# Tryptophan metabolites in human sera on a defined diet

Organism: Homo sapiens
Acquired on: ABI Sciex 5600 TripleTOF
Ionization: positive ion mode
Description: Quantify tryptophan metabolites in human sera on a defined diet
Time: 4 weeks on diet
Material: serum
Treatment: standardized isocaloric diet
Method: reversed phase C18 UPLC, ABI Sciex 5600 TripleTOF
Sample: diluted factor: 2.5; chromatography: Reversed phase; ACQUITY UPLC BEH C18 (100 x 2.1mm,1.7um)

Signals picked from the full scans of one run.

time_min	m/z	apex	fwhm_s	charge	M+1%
2.38	130.097	1.8e2	21	-	-
2.38	237.112	1.3e2	9	-	-
2.38	156.117	7.3e1	80	-	-
2.38	127.086	6.9e1	14	-	-
2.38	174.129	6.8e1	28	-	-
2.38	111.017	6.7e1	28	-	-
2.38	156.000	6.5e1	11	-	-
2.38	151.126	6.2e1	25	-	-
2.42	247.155	7.7e2	14	-	-
2.42	352.352	6.7e2	32	-	-
2.42	129.081	4.4e2	44	-	-
2.42	282.151	3.5e2	9	-	-
2.42	279.164	3.1e2	12	-	-
2.42	335.160	1.8e2	16	1	28
2.42	384.346	1.7e2	16	-	-
2.42	126.977	1.7e2	30	-	-
2.42	211.080	1.5e2	16	-	-
2.42	230.125	1.1e2	14	-	-
2.42	172.113	1.1e2	21	-	-
2.42	150.036	8.6e1	48	-	-
2.42	197.115	7.8e1	18	-	-
2.42	225.981	7.6e1	28	-	-
2.42	193.938	7.2e1	23	-	-
2.42	226.284	6.2e1	18	-	-
2.42	240.108	5.9e1	16	-	-
2.42	125.997	5.8e1	30	-	-
2.42	177.070	5.4e1	41	-	-
2.42	88.083	5.2e1	28	-	-
2.42	128.043	4.0e1	11	-	-
2.46	243.109	4.3e2	11	-	-
2.46	151.075	2.4e2	9	-	-
2.46	167.933	1.3e2	16	-	-
2.46	221.175	9.4e1	18	-	-
2.46	271.293	8.3e1	21	-	-
2.46	102.023	7.5e1	16	-	-
2.46	184.999	7.3e1	12	-	-
2.46	212.114	6.6e1	14	-	-
2.46	163.091	6.3e1	23	-	-
2.46	217.881	6.2e1	21	-	-
2.46	192.052	5.6e1	11	-	-
2.46	104.017	5.5e1	37	-	-
2.49	223.131	4.1e2	9	-	-
2.49	216.055	2.1e2	18	-	-
2.49	341.135	1.1e2	14	-	-
2.49	383.337	8.4e1	21	-	-
2.49	133.112	8.2e1	9	-	-
2.49	172.993	7.2e1	39	-	-
2.49	100.940	6.7e1	23	-	-
2.49	281.126	5.7e1	11	-	-
2.53	79.027	9.3e2	46	-	-
2.53	279.130	6.0e2	11	-	-
2.53	97.975	3.2e2	32	-	-
2.53	99.976	2.8e2	53	-	-
2.53	236.964	2.0e2	21	-	-
2.53	153.070	1.0e2	32	-	-
2.53	125.071	9.6e1	16	-	-
2.53	124.050	6.9e1	32	-	-
2.53	94.072	6.2e1	28	-	-
2.53	180.121	5.9e1	30	-	-
2.53	199.161	5.5e1	16	-	-
2.53	111.972	5.1e1	28	-	-
2.53	139.051	4.9e1	18	-	-
2.57	225.281	4.4e2	48	-	-
2.57	143.972	3.6e2	34	-	-
2.57	371.143	2.7e2	25	-	-
2.57	208.965	2.6e2	34	-	-
2.57	140.105	2.4e2	44	-	-
2.57	257.275	1.8e2	14	-	-
2.57	234.007	1.7e2	16	-	-
2.57	131.941	1.4e2	28	-	-
2.57	223.087	1.4e2	16	-	-
2.57	258.913	1.1e2	32	-	-
2.57	170.110	1.0e2	18	-	-
2.57	158.016	9.3e1	32	-	-
2.57	110.018	8.8e1	55	-	-
2.57	148.109	8.7e1	18	-	-
2.57	147.057	7.8e1	14	-	-
2.57	255.257	7.7e1	21	-	-
2.57	355.108	6.7e1	21	-	-
2.57	123.127	5.4e1	11	-	-
2.61	148.946	1.1e2	41	-	-
2.61	138.066	8.4e1	32	-	-
2.65	185.100	3.9e2	30	-	-
2.65	210.945	1.6e2	11	-	-
2.65	182.099	1.4e2	34	-	-
2.65	219.991	6.2e1	18	-	-
2.65	200.149	3.9e1	18	-	-
2.69	262.066	5.5e2	9	-	-
2.69	195.932	5.4e2	30	-	-
2.69	211.128	4.4e2	9	-	-
2.69	199.128	4.4e2	16	-	-
2.69	185.098	4.0e2	16	-	-
2.69	100.119	2.1e2	9	-	-
2.69	107.959	1.3e2	46	-	-
2.69	201.976	1.2e2	30	-	-
2.69	152.084	1.0e2	11	-	-
2.69	98.068	8.4e1	32	-	-
2.69	101.949	6.7e1	23	-	-
2.69	177.966	6.0e1	37	-	-
2.72	117.945	6.2e2	44	-	-
